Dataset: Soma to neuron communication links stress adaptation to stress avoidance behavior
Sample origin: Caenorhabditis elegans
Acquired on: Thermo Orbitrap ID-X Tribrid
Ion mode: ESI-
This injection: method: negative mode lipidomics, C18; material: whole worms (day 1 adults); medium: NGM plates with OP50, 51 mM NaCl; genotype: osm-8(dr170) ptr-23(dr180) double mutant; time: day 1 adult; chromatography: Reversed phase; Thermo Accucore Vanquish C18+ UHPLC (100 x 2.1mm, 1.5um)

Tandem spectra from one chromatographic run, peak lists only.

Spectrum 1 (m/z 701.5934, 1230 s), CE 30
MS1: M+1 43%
641.571 999
234.715 326
143.265 280
132.283 264
139.086 243

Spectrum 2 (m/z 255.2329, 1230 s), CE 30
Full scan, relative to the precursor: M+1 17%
255.233 999
173.046 6

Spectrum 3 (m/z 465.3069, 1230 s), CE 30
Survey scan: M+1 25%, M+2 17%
59.014 999
405.288 380
123.670 59
92.321 57
52.779 56
384.282 54
50.842 53
57.518 53
84.239 52

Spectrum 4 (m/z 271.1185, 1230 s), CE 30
271.121 999
59.014 660
213.150 370

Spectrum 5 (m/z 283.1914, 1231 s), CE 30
283.264 999

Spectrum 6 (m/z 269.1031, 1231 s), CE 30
97.118 999

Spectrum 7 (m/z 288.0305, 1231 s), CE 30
59.014 999
227.973 155
203.973 147
228.981 42

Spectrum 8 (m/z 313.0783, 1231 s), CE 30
91.022 999
59.014 163
61.001 56

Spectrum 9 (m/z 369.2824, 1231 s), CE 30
369.286 999
59.014 330
121.606 134
296.224 103

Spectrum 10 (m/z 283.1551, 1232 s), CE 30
283.264 999
283.199 8

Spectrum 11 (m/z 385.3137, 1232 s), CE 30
369.281 999
59.014 653
367.293 407

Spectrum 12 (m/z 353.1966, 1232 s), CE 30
4241.473 999
353.268 907
1943.085 907
353.596 696

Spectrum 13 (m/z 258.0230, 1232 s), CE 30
173.046 999
61.988 699
178.056 399

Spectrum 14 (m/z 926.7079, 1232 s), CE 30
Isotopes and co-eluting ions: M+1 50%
399.388 999
777.672 955
256.915 910
236.981 890

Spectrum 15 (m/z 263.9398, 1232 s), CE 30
204.928 999
51.041 900
197.213 813
55.892 785

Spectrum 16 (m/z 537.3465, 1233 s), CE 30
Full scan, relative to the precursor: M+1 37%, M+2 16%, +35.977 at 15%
59.014 999
477.328 489
73.961 302
283.217 295

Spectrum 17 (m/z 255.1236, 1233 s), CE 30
173.045 999

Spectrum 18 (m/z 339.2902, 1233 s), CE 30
339.289 999
93.662 131

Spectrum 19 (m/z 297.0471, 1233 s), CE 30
121.029 999

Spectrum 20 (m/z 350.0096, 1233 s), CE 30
121.029 999
59.014 450
242.561 210
61.989 207
52.619 192
70.585 182
68.337 178

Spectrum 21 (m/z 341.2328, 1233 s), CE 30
112.986 999
341.234 493
59.014 328
68.996 255
112.043 192
54.961 188
98.016 187

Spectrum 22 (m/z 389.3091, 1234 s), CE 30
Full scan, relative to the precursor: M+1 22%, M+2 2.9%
59.014 999

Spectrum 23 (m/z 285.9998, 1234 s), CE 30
59.014 999
201.979 137
166.206 118

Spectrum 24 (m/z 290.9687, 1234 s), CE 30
61.988 999
59.014 159
127.001 80
194.053 57

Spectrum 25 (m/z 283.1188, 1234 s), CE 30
283.264 999
282.251 10

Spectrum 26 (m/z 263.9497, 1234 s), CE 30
59.014 999
203.917 839
172.317 804
50.252 751
63.008 735
71.413 735
57.296 725

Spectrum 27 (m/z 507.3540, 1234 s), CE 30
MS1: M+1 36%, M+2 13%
59.014 999
94.985 224
236.082 205

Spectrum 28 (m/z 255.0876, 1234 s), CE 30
173.046 999

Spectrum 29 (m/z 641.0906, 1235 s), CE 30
543.055 999
101.071 920

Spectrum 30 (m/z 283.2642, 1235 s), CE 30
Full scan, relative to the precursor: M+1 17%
283.264 999
283.198 8
283.347 8
